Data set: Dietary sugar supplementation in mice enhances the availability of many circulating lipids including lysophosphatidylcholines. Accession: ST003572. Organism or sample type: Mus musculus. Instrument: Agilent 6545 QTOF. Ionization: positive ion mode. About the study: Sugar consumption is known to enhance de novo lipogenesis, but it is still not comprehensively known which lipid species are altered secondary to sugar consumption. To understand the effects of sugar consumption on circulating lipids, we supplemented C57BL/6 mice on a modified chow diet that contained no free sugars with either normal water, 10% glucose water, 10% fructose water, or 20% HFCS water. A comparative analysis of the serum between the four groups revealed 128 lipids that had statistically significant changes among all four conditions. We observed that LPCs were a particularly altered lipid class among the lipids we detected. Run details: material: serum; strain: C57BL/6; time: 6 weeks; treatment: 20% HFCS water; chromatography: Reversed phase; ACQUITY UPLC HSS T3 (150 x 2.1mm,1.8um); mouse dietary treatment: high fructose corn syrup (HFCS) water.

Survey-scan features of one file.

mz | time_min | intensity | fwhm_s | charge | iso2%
458.3 | 4.28 | 5.6e2 | 12 | - | -
298.3 | 4.28 | 3.7e2 | 7 | - | -
232.2 | 4.28 | 2.1e3 | 5 | 1 | -
683.9 | 4.28 | 5.0e2 | 13 | - | -
792.8 | 4.29 | 5.8e2 | 48 | - | -
683.4 | 4.29 | 5.6e2 | 11 | - | -
247.2 | 4.29 | 5.0e2 | 6 | - | -
390.9 | 4.29 | 3.4e2 | 6 | - | -
854.6 | 4.33 | 1.1e3 | 9 | 1 | -
748.8 | 4.33 | 1.1e3 | 43 | - | -
811.6 | 4.34 | 7.2e2 | 10 | - | -
1496.6 | 4.34 | 3.4e2 | 12 | - | -
436.3 | 4.35 | 3.8e2 | 8 | - | -
494.3 | 4.36 | 3.5e2 | 4 | - | -
284.3 | 4.37 | 9.6e2 | 7 | - | -
639.9 | 4.37 | 8.1e2 | 11 | - | -
661.4 | 4.37 | 7.9e2 | 11 | - | -
661.9 | 4.37 | 6.4e2 | 14 | - | -
456.2 | 4.39 | 6.3e2 | 8 | - | -
302.3 | 4.39 | 5.2e2 | 8 | - | -
508.3 | 4.40 | 1.7e3 | 9 | 1 | -
810.6 | 4.40 | 1.6e3 | 10 | - | -
767.5 | 4.41 | 1.1e3 | 10 | - | -
639.4 | 4.41 | 1.1e3 | 11 | 1 | -
732.5 | 4.41 | 5.2e2 | 14 | - | -
1320.7 | 4.41 | 4.2e2 | 46 | - | -
704.9 | 4.41 | 3.3e2 | 6 | - | -
515.4 | 4.42 | 1.3e3 | 13 | 1 | -
327.1 | 4.42 | 8.5e2 | 7 | - | -
470.2 | 4.42 | 3.3e2 | 3 | - | -
529.4 | 4.43 | 1.7e3 | 6 | 1 | 18
892.5 | 4.43 | 3.6e2 | 8 | - | -
617.4 | 4.44 | 1.1e3 | 14 | 1 | -
543.4 | 4.44 | 7.1e2 | 7 | - | -
766.5 | 4.45 | 2.3e3 | 10 | - | -
431.2 | 4.45 | 4.9e2 | 6 | - | -
354.3 | 4.48 | 1.0e3 | 10 | 1 | -
688.5 | 4.48 | 8.6e2 | 15 | 1 | -
416.4 | 4.48 | 4.5e2 | 6 | - | -
326.4 | 4.49 | 8.3e2 | 9 | - | -
473.5 | 4.50 | 6.0e2 | 8 | - | -
185.1 | 4.50 | 5.9e2 | 8 | - | -
460.5 | 4.50 | 4.5e2 | 6 | - | -
1172.7 | 4.50 | 4.1e2 | 9 | 1 | -
336.3 | 4.50 | 3.4e2 | 5 | - | -
394.3 | 4.51 | 1.1e3 | 9 | - | -
617.9 | 4.51 | 8.5e2 | 12 | - | -
596.4 | 4.51 | 4.5e2 | 13 | - | -
330.3 | 4.52 | 1.4e3 | 10 | - | -
595.9 | 4.52 | 1.2e3 | 5 | - | -
543.4 | 4.52 | 6.1e2 | 2 | - | -
694.3 | 4.52 | 4.5e2 | 7 | - | -
269.2 | 4.52 | 4.2e2 | 3 | - | -
644.5 | 4.52 | 1.4e3 | 15 | - | -
459.5 | 4.52 | 1.0e3 | 8 | - | -
373.4 | 4.52 | 6.8e2 | 8 | - | -
595.4 | 4.53 | 1.4e3 | 12 | - | -
518.3 | 4.53 | 8.2e2 | 8 | - | -
716.4 | 4.53 | 3.5e2 | 23 | - | -
395.3 | 4.54 | 3.9e2 | 3 | - | -
265.3 | 4.55 | 5.0e2 | 8 | - | -
283.3 | 4.55 | 4.2e2 | 12 | - | -
290.2 | 4.57 | 4.8e2 | 5 | - | -
573.4 | 4.60 | 1.6e3 | 11 | 1 | -
370.2 | 4.60 | 1.1e3 | 8 | - | -
287.2 | 4.60 | 7.0e2 | 10 | - | -
534.3 | 4.61 | 7.0e2 | 9 | - | -
1128.7 | 4.61 | 6.4e2 | 10 | 1 | -
645.5 | 4.61 | 6.2e2 | 15 | - | -
892.5 | 4.61 | 4.1e2 | 3 | - | -
569.3 | 4.61 | 4.0e2 | 3 | - | -
369.1 | 4.62 | 1.9e3 | 9 | - | -
456.2 | 4.62 | 5.0e2 | 10 | - | -
744.3 | 4.62 | 4.3e2 | 6 | - | -
533.3 | 4.63 | 1.6e3 | 9 | - | -
562.3 | 4.63 | 1.6e3 | 9 | 1 | -
573.9 | 4.64 | 1.2e3 | 12 | - | -
1084.7 | 4.64 | 1.1e3 | 9 | 1 | -
228.2 | 4.64 | 3.5e2 | 6 | - | -
551.8 | 4.65 | 9.9e2 | 12 | - | -
568.3 | 4.65 | 8.3e2 | 10 | - | -
672.3 | 4.65 | 4.3e2 | 7 | - | -
286.3 | 4.65 | 4.0e2 | 13 | - | -
588.8 | 4.65 | 3.3e2 | 8 | - | -
655.3 | 4.66 | 1.5e3 | 9 | - | -
679.5 | 4.66 | 1.3e3 | 10 | 1 | -
383.1 | 4.66 | 8.1e2 | 8 | - | -
551.3 | 4.67 | 1.4e3 | 12 | 1 | -
293.1 | 4.67 | 6.9e2 | 8 | - | -
1166.7 | 4.67 | 3.6e2 | 11 | - | -
570.4 | 4.68 | 2.1e3 | 8 | 1 | -
530.3 | 4.68 | 3.6e2 | 7 | - | -
656.3 | 4.69 | 6.1e2 | 10 | - | -
557.4 | 4.70 | 8.4e2 | 15 | - | -
412.9 | 4.70 | 3.3e2 | 17 | - | -
600.5 | 4.71 | 2.3e3 | 14 | 1 | -
1276.7 | 4.71 | 3.4e2 | 10 | - | -
513.4 | 4.71 | 4.4e2 | 4 | - | -
529.8 | 4.73 | 7.6e2 | 13 | - | -
302.3 | 4.74 | 4.0e2 | 8 | - | -
636.5 | 4.74 | 3.7e2 | 6 | - | -
1042.6 | 4.74 | 3.7e2 | 7 | - | -
400.3 | 4.75 | 1.2e3 | 10 | 1 | -
279.3 | 4.75 | 8.4e2 | 5 | - | -
313.3 | 4.75 | 4.0e2 | 12 | - | -
782.0 | 4.76 | 3.3e2 | 3 | - | -
454.3 | 4.77 | 7.9e2 | 8 | 1 | -
1040.6 | 4.79 | 1.3e3 | 11 | 1 | -
440.9 | 4.79 | 6.2e2 | 26 | - | -
279.3 | 4.80 | 8.0e2 | 2 | - | -
283.3 | 4.80 | 7.2e2 | 15 | - | -
507.8 | 4.81 | 5.4e2 | 12 | - | -
892.5 | 4.81 | 5.0e2 | 14 | - | -
596.4 | 4.81 | 4.4e2 | 7 | - | -
499.3 | 4.83 | 8.0e2 | 3 | - | -
507.3 | 4.83 | 7.7e2 | 11 | - | -
996.6 | 4.84 | 2.1e3 | 11 | 1 | 20
485.3 | 4.90 | 3.4e2 | 10 | - | -
716.3 | 4.91 | 6.5e2 | 10 | - | -
738.3 | 4.91 | 3.5e2 | 3 | - | -
586.3 | 4.92 | 3.9e2 | 5 | - | -
478.3 | 4.93 | 1.2e3 | 7 | 1 | -
500.4 | 4.93 | 4.6e2 | 7 | - | -
1068.2 | 4.93 | 4.6e2 | 9 | - | -
525.4 | 4.93 | 4.1e2 | 8 | - | -
1017.7 | 4.93 | 4.0e2 | 3 | - | -
540.4 | 4.93 | 3.6e2 | 6 | - | -
534.3 | 4.94 | 7.2e2 | 7 | - | -
544.3 | 4.95 | 8.6e2 | 9 | 1 | -
568.3 | 4.95 | 3.3e2 | 5 | - | -
258.1 | 4.96 | 5.1e2 | 6 | - | -
892.2 | 4.96 | 5.1e2 | 10 | - | -
407.3 | 4.97 | 3.6e2 | 12 | - | -
346.3 | 4.97 | 3.6e2 | 2 | - | -
239.1 | 4.99 | 5.4e2 | 14 | - | -
502.4 | 5.00 | 2.2e3 | 9 | - | -
281.3 | 5.01 | 5.3e2 | 8 | - | -
572.4 | 5.01 | 3.6e2 | 4 | - | -
503.4 | 5.02 | 8.2e2 | 8 | - | -
195.1 | 5.03 | 5.1e2 | 15 | - | -
424.4 | 5.04 | 2.1e3 | 17 | 1 | -
284.3 | 5.04 | 5.1e2 | 7 | - | -
458.3 | 5.09 | 1.2e3 | 9 | - | -
459.4 | 5.11 | 3.6e2 | 8 | - | -
286.3 | 5.13 | 5.9e2 | 13 | - | -
151.1 | 5.13 | 4.0e2 | 15 | - | -
214.9 | 5.13 | 3.7e2 | 5 | - | -
580.4 | 5.14 | 1.4e3 | 14 | 1 | -
563.6 | 5.14 | 3.7e2 | 11 | - | -
380.3 | 5.15 | 9.4e2 | 17 | - | -
748.8 | 5.15 | 9.2e2 | 16 | - | -
814.8 | 5.15 | 3.8e2 | 4 | - | -
484.4 | 5.15 | 3.5e2 | 20 | - | -
821.5 | 5.15 | 1.5e3 | 11 | - | -
652.2 | 5.15 | 3.5e2 | 7 | - | -
283.3 | 5.17 | 1.0e3 | 16 | - | -
688.5 | 5.17 | 5.3e2 | 8 | - | -
313.3 | 5.18 | 6.6e2 | 9 | - | -
414.3 | 5.18 | 5.6e2 | 9 | - | -
476.3 | 5.18 | 5.2e2 | 7 | - | -
363.3 | 5.19 | 5.6e2 | 18 | - | -
381.3 | 5.19 | 3.5e2 | 7 | - | -
312.3 | 5.20 | 1.0e3 | 9 | - | -
822.5 | 5.20 | 4.5e2 | 10 | - | -
521.3 | 5.20 | 3.6e2 | 11 | - | -
482.3 | 5.21 | 4.5e2 | 6 | - | -
746.6 | 5.23 | 4.6e2 | 19 | - | -
257.3 | 5.23 | 4.1e2 | 15 | - | -
703.5 | 5.23 | 4.1e2 | 17 | - | -
1298.7 | 5.23 | 3.7e2 | 25 | - | -
263.2 | 5.23 | 3.7e2 | 11 | - | -
644.5 | 5.24 | 6.7e2 | 11 | - | -
319.3 | 5.24 | 3.4e2 | 7 | - | -
299.3 | 5.25 | 5.6e2 | 11 | - | -
321.2 | 5.26 | 1.8e3 | 9 | - | -
778.5 | 5.26 | 3.5e2 | 9 | - | -
253.3 | 5.27 | 3.6e2 | 6 | - | -
659.5 | 5.28 | 5.8e2 | 26 | - | -
595.4 | 5.28 | 4.9e2 | 17 | - | -
776.5 | 5.29 | 2.2e3 | 11 | - | -
572.4 | 5.29 | 8.1e2 | 9 | - | -
283.3 | 5.30 | 1.1e3 | 11 | - | -
702.5 | 5.30 | 8.8e2 | 23 | - | -
1320.7 | 5.30 | 3.3e2 | 23 | - | -
322.2 | 5.30 | 3.8e2 | 8 | - | -
777.5 | 5.31 | 1.2e3 | 11 | - | -
594.4 | 5.32 | 9.9e2 | 15 | - | -
328.4 | 5.33 | 3.6e2 | 3 | - | -
573.4 | 5.33 | 3.5e2 | 5 | - | -
658.5 | 5.34 | 1.5e3 | 22 | - | -
616.5 | 5.34 | 3.5e2 | 12 | - | -
184.1 | 5.35 | 2.2e3 | 8 | - | -
918.2 | 5.35 | 5.6e2 | 9 | - | -
601.5 | 5.35 | 4.1e2 | 5 | - | -
720.3 | 5.36 | 1.8e3 | 9 | 1 | -
742.3 | 5.37 | 4.8e2 | 10 | - | -
732.4 | 5.39 | 2.0e3 | 10 | - | -
600.5 | 5.39 | 9.4e2 | 10 | - | -
412.4 | 5.39 | 3.9e2 | 5 | - | -
748.8 | 5.40 | 9.5e2 | 20 | - | -
